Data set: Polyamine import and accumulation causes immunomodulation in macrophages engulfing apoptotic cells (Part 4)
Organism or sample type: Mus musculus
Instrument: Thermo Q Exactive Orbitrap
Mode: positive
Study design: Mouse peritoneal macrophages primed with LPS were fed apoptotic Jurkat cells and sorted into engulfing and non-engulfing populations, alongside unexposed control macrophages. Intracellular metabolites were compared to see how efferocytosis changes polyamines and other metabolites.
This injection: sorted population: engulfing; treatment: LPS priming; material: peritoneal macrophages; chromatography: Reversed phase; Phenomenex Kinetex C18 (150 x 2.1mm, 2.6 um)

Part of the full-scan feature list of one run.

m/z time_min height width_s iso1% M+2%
249.914 3.78 7.7e5 1 - -
194.117 3.78 7.0e5 1 - -
218.919 3.78 6.9e5 1 - -
367.990 3.78 5.6e5 1 - -
354.931 3.78 5.5e5 2 - -
481.871 3.78 4.9e5 1 - -
136.062 3.78 4.5e5 1 - -
230.247 3.78 4.5e5 1 - -
176.143 3.78 4.4e5 2 - -
190.108 3.78 3.3e5 1 - -
788.614 3.78 2.7e5 1 - -
106.951 3.78 2.4e5 1 - -
136.087 3.78 1.5e6 2 - -
152.118 3.78 1.4e6 2 - -
162.102 3.78 1.4e6 2 - -
137.107 3.78 1.4e6 3 - -
129.102 3.78 1.3e6 2 - -
164.118 3.78 1.2e6 2 - -
116.082 3.78 1.1e6 1 - -
87.092 3.78 1.1e6 2 - -
125.071 3.78 1.0e6 2 - -
95.061 3.78 9.9e5 2 - -
163.097 3.78 9.7e5 2 - -
73.077 3.78 9.6e5 2 - -
99.092 3.78 8.6e5 2 - -
139.098 3.78 8.6e5 2 - -
149.107 3.78 8.4e5 2 - -
136.112 3.78 8.2e5 3 - -
151.098 3.78 8.0e5 2 - -
113.108 3.78 7.3e5 2 - -
139.086 3.78 7.0e5 2 - -
85.077 3.78 7.0e5 2 - -
126.103 3.78 6.8e5 2 - -
154.097 3.78 6.4e5 1 - -
177.113 3.78 6.1e5 2 - -
165.102 3.78 5.9e5 2 - -
234.040 3.78 5.8e5 4 - -
443.231 3.78 5.7e5 2 - -
151.086 3.78 5.7e5 2 - -
330.203 3.78 5.6e5 2 - -
87.056 3.78 5.5e5 2 - -
289.176 3.78 5.4e5 1 - -
178.122 3.78 5.4e5 2 - -
180.113 3.78 5.0e5 2 - -
192.138 3.78 4.9e5 1 - -
152.082 3.78 4.7e5 1 - -
155.118 3.78 4.6e5 2 - -
191.129 3.78 4.6e5 2 - -
135.091 3.78 4.2e5 2 - -
126.066 3.78 4.2e5 1 - -
147.091 3.78 4.1e5 1 - -
248.055 3.78 3.5e5 1 - -
194.128 3.78 3.1e5 1 - -
156.113 3.78 3.1e5 1 - -
115.123 3.78 2.5e5 1 - -
148.087 3.79 1.5e6 2 - -
166.097 3.79 1.4e6 3 - -
357.875 3.79 1.3e6 1 - -
92.005 3.79 7.0e5 2 - -
252.972 3.79 6.7e5 1 - -
151.123 3.79 6.0e5 3 - -
127.123 3.79 4.5e5 2 - -
192.113 3.79 3.8e5 2 - -
289.888 3.79 1.4e6 2 - -
142.983 3.79 1.4e6 2 - -
165.991 3.79 1.4e6 2 - -
187.980 3.79 1.3e6 2 - -
138.541 3.79 1.3e6 2 - -
153.044 3.79 1.3e6 2 - -
293.884 3.79 1.3e6 1 - -
103.956 3.79 1.1e6 2 - -
125.972 3.79 1.1e6 2 - -
145.980 3.79 1.1e6 2 - -
236.459 3.79 1.1e6 1 - -
190.489 3.79 1.1e6 2 - -
324.882 3.79 1.1e6 2 - -
232.004 3.79 9.9e5 2 - -
194.985 3.79 9.5e5 2 - -
99.969 3.79 9.4e5 1 - -
313.320 3.79 8.7e5 2 - -
400.763 3.79 8.7e5 1 - -
317.924 3.79 8.5e5 1 - -
333.912 3.79 7.8e5 1 - -
177.489 3.79 7.7e5 2 - -
135.031 3.79 7.4e5 2 - -
176.118 3.79 6.9e5 2 - -
331.913 3.79 6.7e5 2 - -
153.959 3.79 6.5e5 2 - -
480.844 3.79 6.3e5 2 - -
137.998 3.79 6.3e5 2 - -
168.994 3.79 5.8e5 1 - -
88.113 3.79 5.7e5 2 - -
326.878 3.79 5.2e5 2 - -
105.954 3.79 5.1e5 2 - -
130.159 3.79 3.1e5 3 - -
70.992 3.80 1.5e6 2 - -
121.023 3.80 1.4e6 2 - -
230.139 3.80 1.1e6 3 - -
219.975 3.80 9.8e5 2 - -
235.459 3.80 9.6e5 2 - -
